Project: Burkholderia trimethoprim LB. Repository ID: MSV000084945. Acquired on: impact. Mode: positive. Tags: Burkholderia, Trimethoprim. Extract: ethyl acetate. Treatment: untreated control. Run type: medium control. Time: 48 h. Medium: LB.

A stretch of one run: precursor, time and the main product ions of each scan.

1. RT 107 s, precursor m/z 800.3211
'280.0964': 999
'281.0993': 47
'283.1054': 103
'345.0749': 202
'346.0779': 44
'363.0861': 177
'410.1548': 105
'410.6559': 45
'540.2120': 309
'540.7136': 195
'541.2115': 79
'605.1898': 88
'606.1934': 36

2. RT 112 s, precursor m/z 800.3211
'280.0965': 999
'281.0992': 83
'282.0940': 22
'283.1057': 45
'345.0760': 76
'363.0866': 49
'410.1543': 117
'410.6557': 46
'540.2122': 240
'540.7145': 159
'541.2142': 80
'541.7155': 21
'605.1915': 43

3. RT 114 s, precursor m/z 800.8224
'261.1245': 23
'280.0966': 999
'281.0990': 76
'282.0941': 23
'283.1053': 66
'345.0751': 47
'363.0872': 38
'410.1544': 93
'410.6553': 44
'540.2128': 252
'540.7141': 145
'541.2129': 68
'541.7161': 20
'670.2696': 29

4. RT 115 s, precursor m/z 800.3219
'280.0966': 999
'281.0987': 66
'282.0949': 21
'283.1056': 26
'345.0742': 27
'410.1541': 101
'410.6556': 48
'540.2122': 230
'540.7145': 146
'541.2147': 78

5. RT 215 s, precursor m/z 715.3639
'84.9601': 81
'249.0922': 48
'267.1020': 67
'285.1128': 43
'295.0960': 842
'296.0987': 103
'303.1227': 29
'313.1073': 999
'314.1097': 152
'331.1180': 659
'332.1212': 76
'505.2339': 684
'506.2366': 190
'523.2444': 251
'524.2471': 82

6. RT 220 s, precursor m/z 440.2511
'211.1438': 140
'230.0782': 66
'233.1256': 999
'248.1278': 54
'251.1362': 165
'257.1324': 23
'335.1853': 35
'344.1911': 74
'344.6930': 45

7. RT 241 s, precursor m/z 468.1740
'148.0362': 64
'211.1438': 79
'222.1237': 75
'224.0884': 44
'245.1281': 84
'249.1195': 107
'251.1362': 122
'267.1125': 113
'291.0945': 453
'292.0993': 79
'306.1429': 199
'404.1777': 172
'468.1760': 999

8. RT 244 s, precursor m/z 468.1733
'138.0525': 39
'148.0363': 40
'208.0955': 56
'222.1244': 74
'245.1278': 109
'249.1193': 70
'251.1363': 88
'267.1106': 99
'291.0950': 435
'292.0980': 63
'306.1420': 168
'404.1783': 192
'468.1773': 999

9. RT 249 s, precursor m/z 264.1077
'118.0400': 24
'120.0816': 52
'138.0565': 19
'199.0632': 23
'217.0749': 23
'219.0908': 404
'220.0958': 80
'245.1268': 25
'247.0868': 108
'248.0900': 23
'262.0976': 112
'264.1110': 999

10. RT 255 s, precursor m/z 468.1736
'120.0809': 39
'138.0534': 50
'148.0358': 44
'208.0937': 59
'223.0946': 40
'224.0887': 63
'245.1291': 95
'249.1211': 100
'251.1366': 121
'267.1099': 147
'291.0953': 510
'292.0985': 54
'306.1433': 215
'355.0931': 50
'404.1794': 209
'405.1797': 44
'468.1767': 999

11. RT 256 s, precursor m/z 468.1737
'120.0809': 34
'138.0521': 38
'148.0367': 36
'193.0575': 44
'194.0409': 28
'208.0944': 57
'212.0350': 29
'222.1121': 39
'223.0941': 38
'240.0290': 36
'245.1270': 72
'249.1205': 93
'251.1364': 80
'267.1098': 105
'291.0949': 421
'292.0977': 54
'306.1420': 210
'307.1451': 42
'404.1797': 172
'468.1763': 999

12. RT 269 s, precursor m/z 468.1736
'120.0814': 49
'136.0375': 23
'138.0525': 41
'148.0365': 50
'149.0437': 21
'151.0618': 14
'154.0844': 20
'166.0850': 16
'193.0585': 23
'194.0420': 20
'208.0940': 55
'212.0353': 22
'222.1139': 28
'223.0944': 44
'224.0893': 29
'240.0287': 34
'245.1289': 50
'246.1340': 15
'249.1200': 102
'251.1367': 109
'252.1388': 19
'267.1106': 57
'291.0948': 429
'292.0983': 58
'306.1420': 184
'307.1465': 26
'319.1638': 15
'355.0950': 38
'404.1797': 183
'405.1818': 38
'468.1769': 999

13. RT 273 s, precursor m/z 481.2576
'120.0806': 72
'192.1024': 37
'238.1067': 72
'239.0789': 155
'245.1281': 159
'481.2612': 999

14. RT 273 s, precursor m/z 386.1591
'120.0801': 60
'138.0565': 52
'158.0851': 81
'245.1287': 133
'264.1018': 999
'283.0749': 109
'301.0874': 135
'319.0971': 105

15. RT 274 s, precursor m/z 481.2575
'120.0798': 36
'238.1063': 49
'239.0792': 73
'245.1284': 116
'481.2612': 999

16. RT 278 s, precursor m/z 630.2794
'245.1287': 46
'264.1017': 999
'265.1039': 54
'386.1623': 238
'386.6640': 116
'387.1627': 34
'508.2209': 20

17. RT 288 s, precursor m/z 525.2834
'120.0803': 54
'130.0656': 83
'284.1397': 81
'311.1386': 103
'525.2878': 999

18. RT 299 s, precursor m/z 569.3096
'130.0652': 333
'131.0673': 41
'284.1388': 353
'285.1409': 92
'569.3137': 999

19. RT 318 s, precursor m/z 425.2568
'70.0661': 74
'110.0965': 29
'169.1345': 31
'185.0916': 87
'213.0870': 139
'215.1395': 27
'224.1254': 999
'225.1282': 101
'312.1566': 32
'326.1701': 67
'360.1909': 32
'397.2450': 36

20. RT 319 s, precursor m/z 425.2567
'70.0653': 96
'86.0966': 34
'185.0916': 100
'197.1292': 30
'213.0878': 119
'215.1392': 38
'224.1255': 999
'225.1283': 86
'272.1615': 32
'312.1552': 49
'326.1701': 89
'360.1913': 28
'397.2428': 30

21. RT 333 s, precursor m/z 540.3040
'70.0659': 255
'86.0967': 126
'155.1162': 72
'183.1131': 68
'195.1136': 54
'200.1388': 422
'201.1404': 68
'215.1389': 999
'216.1430': 120
'228.1343': 281
'308.1969': 99
'316.1877': 102
'427.2477': 49
'540.3061': 123

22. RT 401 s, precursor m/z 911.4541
'798.3784': 44
'911.4626': 999

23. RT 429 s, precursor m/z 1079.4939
'251.1362': 41
'255.1127': 48
'283.1075': 29
'438.1648': 29
'511.2532': 24
'533.2382': 141
'534.2382': 33
'551.2482': 999
'552.2515': 284
'553.2540': 61
'1079.5054': 348

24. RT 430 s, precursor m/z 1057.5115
'227.1176': 102
'229.1542': 258
'230.1573': 32
'255.1125': 999
'256.1159': 146
'283.1072': 679
'284.1104': 114
'380.1608': 177
'381.1637': 33
'493.2426': 27
'511.2551': 568
'512.2581': 171
'513.2606': 27
'529.2653': 49

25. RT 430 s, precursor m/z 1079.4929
'229.1556': 21
'251.1368': 53
'255.1124': 60
'283.1083': 45
'438.1643': 32
'511.2558': 24
'533.2374': 134
'534.2404': 34
'551.2480': 999
'552.2509': 284
'553.2545': 55
'567.2136': 22
'1079.5049': 316

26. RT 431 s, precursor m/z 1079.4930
'251.1357': 42
'255.1129': 39
'283.1075': 35
'438.1622': 33
'533.2366': 148
'534.2368': 42
'551.2469': 999
'552.2505': 284
'553.2528': 46
'1079.5032': 344

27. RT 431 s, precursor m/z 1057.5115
'227.1172': 95
'229.1543': 278
'230.1581': 29
'255.1125': 999
'256.1159': 126
'283.1072': 612
'284.1112': 119
'380.1609': 161
'381.1642': 35
'493.2431': 25
'511.2539': 510
'512.2575': 151
'513.2594': 23
'529.2653': 49
'531.2797': 25

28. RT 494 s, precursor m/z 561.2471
'70.0655': 68
'136.0742': 52
'441.2112': 75
'525.2579': 73
'561.2512': 999

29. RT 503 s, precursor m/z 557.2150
'70.0652': 156
'195.0630': 309
'213.0732': 192
'263.1382': 48
'281.0995': 527
'282.1019': 67
'295.1669': 47
'299.1104': 223
'360.1908': 45
'367.1357': 192
'385.1483': 104
'453.1733': 55
'557.2189': 999

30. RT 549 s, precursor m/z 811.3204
'234.0644': 21
'409.1613': 999
'410.1646': 228
'411.1680': 31
'425.1557': 287
'426.1603': 63

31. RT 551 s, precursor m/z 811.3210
'119.0483': 21
'409.1617': 999
'410.1656': 218
'411.1682': 29
'425.1556': 263
'426.1578': 56
'617.7946': 24

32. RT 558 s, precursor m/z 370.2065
'70.0652': 999
'71.0679': 43
'86.0973': 152
'119.0483': 69
'132.1013': 50
'183.1487': 82
'188.0447': 320
'205.0722': 67
'206.0553': 159
'211.1424': 98
'229.1539': 739
'230.1570': 155
'231.1231': 77
'273.1344': 780
'274.1371': 115
'301.1282': 253
'302.1330': 48

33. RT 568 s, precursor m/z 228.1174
'140.0379': 233
'208.1080': 406
'209.0998': 147
'217.1137': 999
'226.1193': 269

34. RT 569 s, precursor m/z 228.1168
'140.0383': 140
'158.0489': 177
'208.1081': 338
'217.1128': 999

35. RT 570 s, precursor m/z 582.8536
'376.2586': 57
'395.2323': 999
'395.7338': 507
'396.2359': 126
'396.7392': 33
'397.2303': 35
'404.2382': 538
'404.7405': 314
'405.2422': 83
'582.8579': 652

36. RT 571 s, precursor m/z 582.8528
'376.2594': 46
'395.2323': 999
'395.7342': 500
'396.2358': 133
'404.2379': 616
'404.7389': 326
'405.2401': 89
'582.8588': 699

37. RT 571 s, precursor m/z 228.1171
'140.0378': 147
'158.0489': 168
'192.0879': 89
'208.1064': 258
'217.1132': 999

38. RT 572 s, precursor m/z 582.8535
'376.2582': 33
'395.2327': 999
'395.7344': 534
'396.2354': 134
'396.7355': 22
'404.2383': 622
'404.7397': 299
'405.2415': 88
'582.8578': 696

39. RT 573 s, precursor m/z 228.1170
'140.0372': 125
'158.0490': 83
'208.1081': 207
'217.1138': 999
'226.1175': 116

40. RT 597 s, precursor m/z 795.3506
'409.1741': 999
'410.1779': 176
'411.1966': 53
'795.3590': 128
